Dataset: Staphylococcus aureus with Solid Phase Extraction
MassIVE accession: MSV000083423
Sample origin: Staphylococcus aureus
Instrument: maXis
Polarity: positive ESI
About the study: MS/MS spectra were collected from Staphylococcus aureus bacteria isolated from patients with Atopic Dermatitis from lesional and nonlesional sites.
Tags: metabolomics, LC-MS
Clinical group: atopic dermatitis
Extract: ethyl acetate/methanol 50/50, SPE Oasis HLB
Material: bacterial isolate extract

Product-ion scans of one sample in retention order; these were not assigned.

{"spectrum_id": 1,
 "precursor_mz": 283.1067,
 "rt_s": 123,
 "peaks": [[283.108,999],[265.252,411],[172.141,262],[255.904,166],[213.111,156],[259.981,142],[213.190,120],[281.139,74],[272.090,39]]}

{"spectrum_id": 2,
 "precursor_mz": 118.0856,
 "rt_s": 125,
 "peaks": [[118.086,999],[118.069,213]]}

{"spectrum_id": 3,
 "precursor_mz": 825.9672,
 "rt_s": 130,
 "peaks": [[825.968,999],[693.952,169],[695.934,103],[175.993,74],[243.905,72],[497.268,72],[615.062,68],[337.011,66],[469.910,65],[247.896,64]]}

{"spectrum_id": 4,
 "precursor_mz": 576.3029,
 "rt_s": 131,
 "peaks": [[314.174,999],[266.135,539],[217.122,367],[252.139,262],[363.183,242],[155.096,223],[191.129,220],[183.158,206],[363.682,196],[235.117,189]]}

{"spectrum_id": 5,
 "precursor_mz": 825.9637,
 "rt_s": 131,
 "peaks": [[825.964,999],[469.926,131],[355.912,97],[413.456,78],[677.962,77],[693.941,77],[244.869,63],[641.269,62],[211.964,60],[421.977,60]]}

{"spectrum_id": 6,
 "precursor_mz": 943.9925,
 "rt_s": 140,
 "peaks": [[943.989,999],[165.068,121],[314.164,76],[280.094,73],[389.049,73],[565.971,71],[430.187,68],[527.258,65],[611.267,61],[598.243,60]]}

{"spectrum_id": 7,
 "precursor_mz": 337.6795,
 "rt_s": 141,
 "peaks": [[244.131,999],[143.117,699],[171.111,434],[233.130,390],[172.115,198],[147.070,164],[144.120,108],[234.135,108],[228.103,107],[261.131,87]]}

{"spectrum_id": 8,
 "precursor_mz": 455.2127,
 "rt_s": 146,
 "peaks": [[229.120,999],[247.129,522],[183.111,339],[213.159,316],[193.104,307],[245.121,307],[261.129,284],[102.056,275],[181.095,266],[244.990,238]]}

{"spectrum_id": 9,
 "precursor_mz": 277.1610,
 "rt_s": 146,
 "peaks": [[211.144,999],[86.100,785],[244.128,491],[99.046,319],[119.091,319],[212.149,294],[169.137,288],[102.069,282],[234.954,282],[234.123,270]]}

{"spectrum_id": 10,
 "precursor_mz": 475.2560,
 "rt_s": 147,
 "peaks": [[475.263,999],[197.130,390],[233.128,278],[169.135,229],[360.203,229],[279.140,134],[361.198,134],[261.138,125],[136.070,123],[297.159,123]]}

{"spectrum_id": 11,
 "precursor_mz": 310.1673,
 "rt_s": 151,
 "peaks": [[104.053,999],[217.136,266],[245.130,237],[244.177,128],[186.094,108],[245.176,97],[132.109,94],[273.197,94],[307.986,67],[226.156,65]]}

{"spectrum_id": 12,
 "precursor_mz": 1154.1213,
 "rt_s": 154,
 "peaks": [[943.992,999],[944.990,244],[945.981,138],[744.611,98],[238.116,92],[737.241,75],[804.400,72],[477.123,71],[630.059,66],[680.975,63]]}
